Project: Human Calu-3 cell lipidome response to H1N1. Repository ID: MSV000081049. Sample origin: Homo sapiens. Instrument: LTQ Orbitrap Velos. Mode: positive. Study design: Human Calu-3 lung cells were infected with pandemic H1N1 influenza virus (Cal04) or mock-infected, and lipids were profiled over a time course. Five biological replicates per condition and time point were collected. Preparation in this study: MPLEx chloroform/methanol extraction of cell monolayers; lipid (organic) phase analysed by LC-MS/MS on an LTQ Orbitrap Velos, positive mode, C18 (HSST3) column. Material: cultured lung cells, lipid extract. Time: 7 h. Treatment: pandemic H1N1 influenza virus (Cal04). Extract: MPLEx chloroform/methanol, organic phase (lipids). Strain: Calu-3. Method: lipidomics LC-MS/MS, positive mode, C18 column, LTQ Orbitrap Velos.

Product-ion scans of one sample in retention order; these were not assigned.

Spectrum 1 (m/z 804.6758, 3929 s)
183.9659 999
185.0382 254
186.0870 127
621.7983 22
709.3668 33
744.9337 23
745.5371 32
786.5986 34
795.8088 20

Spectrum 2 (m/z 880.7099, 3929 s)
183.9952 999
185.0428 215
186.1253 89
505.5054 21
521.5164 31
593.5979 59
594.5282 23
625.6143 42
640.7626 25
739.7467 326
756.8401 24
758.8683 21
793.5060 39
798.7288 27
821.7596 356
822.7850 29
837.6901 121
844.6226 31
852.6212 21
863.0771 103

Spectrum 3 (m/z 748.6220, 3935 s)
184.1224 999
185.1562 66
705.6597 26
730.7111 33

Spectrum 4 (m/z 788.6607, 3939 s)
183.9920 999
204.9246 35
328.2379 114
338.2765 91
456.4412 77
504.0097 196
505.1730 244
520.5248 101
533.1251 63
535.4664 81
647.7291 166
665.5935 158
690.4669 112
706.9896 45
728.7407 134
743.4565 135
752.7401 102
770.8302 470

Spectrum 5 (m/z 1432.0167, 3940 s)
459.4316 92
700.2290 108
736.9458 97
794.7957 180
857.4507 140
887.7804 172
890.9504 211
933.5597 97
985.9901 147
1057.9229 220
1097.1255 148
1138.4705 213
1185.4608 241
1211.3781 187
1304.0828 160
1336.7347 520
1350.8517 118
1358.8444 175
1372.4396 293
1402.3679 142
1413.2751 823
1414.2195 999

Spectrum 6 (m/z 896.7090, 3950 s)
279.1065 153
527.2921 142
528.3350 257
591.4178 223
597.4510 239
601.6594 999
613.0598 211
617.1647 132
626.0424 249
632.4418 163
662.3059 149
773.6011 283
777.5646 160
796.8099 178
809.5751 297
817.2441 359
837.6982 181
853.6042 645
854.7427 360
878.1083 182
879.0999 559
880.0231 763

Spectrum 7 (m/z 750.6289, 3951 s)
183.9842 999
185.0034 235
186.0997 97
364.3511 62
387.2713 24
390.2893 62
652.6801 25
707.6226 21
731.8643 48
732.6312 87
733.5444 31

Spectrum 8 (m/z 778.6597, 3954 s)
183.9890 999
184.9887 231
186.0063 71
392.2894 72
593.6715 30
654.6697 360
743.7108 84
760.8162 96

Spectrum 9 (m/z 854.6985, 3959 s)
183.9957 999
184.8928 42
502.3996 23
585.1998 22
590.7066 42
592.6970 39
598.3116 24
625.6524 23
670.4871 23
692.0120 39
713.8232 106
795.6940 123
811.5985 221
823.4419 21
836.4506 51
837.1740 35

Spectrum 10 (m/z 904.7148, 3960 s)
184.0146 999
464.4211 34
492.4606 41
520.5088 39
521.6714 22
592.4130 95
721.7804 41
762.6732 50
763.7334 335
844.0990 20
844.8766 46
845.8328 66
846.7903 23
860.8983 40
861.6801 83
886.1222 39
886.8743 103

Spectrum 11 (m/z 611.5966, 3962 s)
217.1684 93
374.9421 116
383.3436 129
411.3898 565
423.3391 163
437.4473 146
483.5368 381
485.3744 250
495.1736 209
548.4318 183
565.5358 117
593.5968 999
594.4364 82
609.5501 320

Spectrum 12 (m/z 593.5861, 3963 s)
113.0947 41
127.0882 90
140.9919 62
155.1957 70
169.1179 86
183.1384 90
197.1822 114
211.2079 129
225.1495 63
239.2427 93
257.1603 32
281.3264 197
297.2847 140
309.3310 128
310.3325 60
319.3395 155
327.3485 40
337.3831 331
551.6786 35
574.6161 39
575.7316 81
593.5898 999
